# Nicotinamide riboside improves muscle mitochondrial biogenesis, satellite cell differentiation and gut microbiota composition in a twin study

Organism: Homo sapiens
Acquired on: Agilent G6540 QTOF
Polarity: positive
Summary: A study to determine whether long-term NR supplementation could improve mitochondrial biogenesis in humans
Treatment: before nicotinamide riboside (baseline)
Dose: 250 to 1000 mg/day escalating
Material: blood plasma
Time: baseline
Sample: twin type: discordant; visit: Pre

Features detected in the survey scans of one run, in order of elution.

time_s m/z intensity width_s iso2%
218 290.283 4.1e2 5 -
218 415.278 3.7e2 6 -
218 196.023 1.3e3 10 -
218 350.110 6.4e2 6 -
218 81.988 6.3e2 9 -
218 168.123 5.0e2 5 -
218 472.577 4.9e2 15 -
218 115.061 4.6e2 7 -
218 251.187 4.6e2 6 -
218 172.851 4.1e2 6 -
218 585.353 4.0e2 9 -
218 620.440 4.0e2 10 -
219 469.393 7.4e2 49 -
219 409.372 6.9e2 31 -
219 439.382 1.2e3 32 -
219 227.174 9.9e2 13 -
219 266.223 6.6e2 18 -
219 285.298 5.8e2 14 -
219 352.325 5.4e2 12 -
219 602.469 4.7e2 6 -
219 794.786 4.0e2 21 -
220 226.181 6.6e2 5 -
220 498.393 5.1e2 5 -
220 306.740 4.9e2 10 -
220 372.275 4.3e2 12 -
220 446.134 4.3e2 6 -
220 428.380 4.2e2 7 -
220 369.385 4.1e2 14 -
220 248.781 4.1e2 10 -
220 976.124 4.0e2 11 -
220 223.218 3.9e2 6 -
221 199.063 8.5e2 6 -
221 453.396 8.0e2 33 -
221 378.327 7.1e2 11 -
221 244.787 7.0e2 15 -
221 402.096 8.0e2 9 -
221 615.485 6.0e2 36 -
221 381.341 6.0e2 15 -
221 305.045 5.9e2 10 -
222 273.048 1.4e3 7 -
222 226.159 1.1e3 26 -
222 246.784 6.9e2 26 -
222 391.286 5.9e2 14 -
222 162.127 5.1e2 23 -
222 170.080 4.9e2 6 -
222 105.953 4.9e2 4 -
222 304.063 4.8e2 5 -
222 243.206 4.7e2 9 -
222 422.347 4.0e2 11 -
222 336.315 1.0e3 18 -
222 375.099 7.6e2 13 -
222 114.091 5.3e2 7 -
222 601.471 4.8e2 57 -
222 454.376 4.6e2 4 -
222 224.128 4.3e2 7 -
222 454.603 4.2e2 12 -
223 199.129 9.1e2 15 -
223 243.288 8.0e2 43 -
223 168.121 7.2e2 5 -
223 213.196 6.2e2 29 -
223 282.147 5.4e2 3 -
223 103.050 4.2e2 6 -
224 468.389 2.2e3 55 -
224 402.100 6.8e2 4 -
224 243.134 4.8e2 7 -
224 570.457 2.2e3 53 -
224 272.234 7.2e2 12 -
224 319.283 5.6e2 7 -
225 391.344 6.6e2 8 -
225 195.147 5.8e2 4 -
225 181.134 5.8e2 18 -
225 288.229 5.6e2 13 -
225 346.070 4.9e2 10 -
225 496.421 1.9e3 71 -
225 96.921 8.9e2 10 -
225 133.077 4.7e2 10 -
225 155.117 4.1e2 21 -
225 170.854 3.8e2 6 -
226 239.150 9.4e2 5 -
226 174.125 5.5e2 10 -
226 242.223 5.4e2 8 -
226 300.200 5.2e2 2 -
226 251.154 4.4e2 14 -
226 227.211 3.8e2 15 -
227 512.415 2.2e3 48 -
227 453.401 8.3e2 7 -
227 541.450 6.6e2 12 -
227 142.097 5.6e2 18 -
227 358.093 5.2e2 3 -
227 347.316 5.1e2 16 -
227 538.537 4.0e2 15 -
227 189.055 3.8e2 8 -
227 819.714 3.8e2 4 -
227 556.442 1.7e3 50 -
227 164.075 1.3e3 5 -
227 202.919 5.5e2 4 -
227 289.295 5.2e2 18 -
227 210.163 3.9e2 4 -
228 363.311 6.6e2 43 -
228 322.285 6.4e2 23 -
228 147.051 5.3e2 8 -
228 139.050 5.2e2 14 -
228 672.522 4.9e2 7 -
228 181.169 3.8e2 13 -
229 312.326 1.1e3 24 -
229 422.301 4.1e2 5 -
229 707.490 7.8e2 27 -
229 425.364 6.2e2 10 -
229 408.331 4.9e2 9 -
229 309.301 4.0e2 3 -
229 237.235 3.9e2 3 -
229 452.607 3.8e2 7 -
230 150.127 4.9e2 4 -
230 628.498 7.4e2 36 -
231 203.064 6.6e2 5 -
231 425.369 6.5e2 7 -
231 565.567 6.3e2 27 -
231 285.300 6.3e2 9 -
231 222.112 4.8e2 26 -
231 710.206 4.5e2 20 -
231 392.347 3.9e2 3 -
232 202.155 1.8e3 5 -
232 664.457 1.1e3 36 -
232 287.198 8.2e2 6 -
232 347.312 5.6e2 8 -
232 234.223 5.0e2 6 -
232 283.174 3.9e2 6 -
232 188.140 9.9e2 5 -
232 469.389 8.5e2 5 -
232 189.051 5.3e2 6 -
232 464.194 5.2e2 6 -
232 701.405 4.2e2 12 -
233 364.341 1.7e3 55 -
233 571.460 9.2e2 54 -
233 166.085 6.2e2 4 -
233 585.475 4.3e2 44 -
234 395.356 1.2e3 39 -
234 527.435 1.1e3 43 -
234 130.050 6.4e2 6 -
234 285.297 6.1e2 10 -
234 195.185 6.0e2 14 -
234 466.292 4.7e2 10 -
235 244.191 1.0e3 26 -
235 158.154 6.6e2 30 -
235 454.376 5.2e2 14 -
235 584.472 1.1e3 40 -
235 365.345 4.9e2 25 -
235 210.159 4.8e2 13 -
235 243.134 4.2e2 7 -
235 319.284 4.0e2 10 -
236 483.409 1.3e3 49 -
236 311.314 8.8e2 26 -
236 316.321 8.3e2 17 -
236 237.231 6.5e2 5 -
236 391.340 6.4e2 7 -
236 372.274 5.2e2 10 -
236 81.987 4.6e2 4 -
236 422.306 3.8e2 9 -
236 227.174 1.3e3 38 -
236 229.198 4.5e2 7 -
236 672.524 4.0e2 9 -
237 141.066 8.1e2 7 -
237 200.130 6.0e2 6 -
237 234.221 5.4e2 22 -
237 325.198 3.8e2 4 -
238 377.326 1.1e3 42 -
238 322.285 9.3e2 7 -
238 276.196 8.6e2 9 -
238 153.139 5.3e2 26 -
238 262.254 5.3e2 12 -
238 282.278 5.2e2 29 -
238 195.148 4.9e2 7 -
238 358.093 4.7e2 15 -
238 228.196 1.9e3 25 -
238 308.294 1.4e3 40 -
238 145.984 5.1e2 5 -
239 139.123 1.5e3 12 -
239 212.144 1.2e3 51 -
239 392.287 6.0e2 5 -
239 131.163 5.2e2 10 -
239 398.372 4.1e2 5 -
239 114.091 4.1e2 7 -
239 283.178 4.0e2 4 -
240 663.454 2.0e3 32 -
240 600.468 1.2e3 41 -
240 226.181 8.1e2 9 -
240 266.223 8.0e2 36 -
240 497.422 7.1e2 8 -
240 171.149 6.6e2 9 -
240 557.444 6.0e2 29 -
240 290.282 5.3e2 6 -
240 392.290 3.9e2 22 -
240 244.264 3.9e2 5 -
240 309.296 4.7e2 12 -
240 394.315 3.8e2 6 -
241 614.484 1.4e3 62 -
241 146.116 8.2e2 7 -
241 193.143 7.5e2 6 -
241 658.509 1.0e3 61 -
241 122.053 7.4e2 10 -
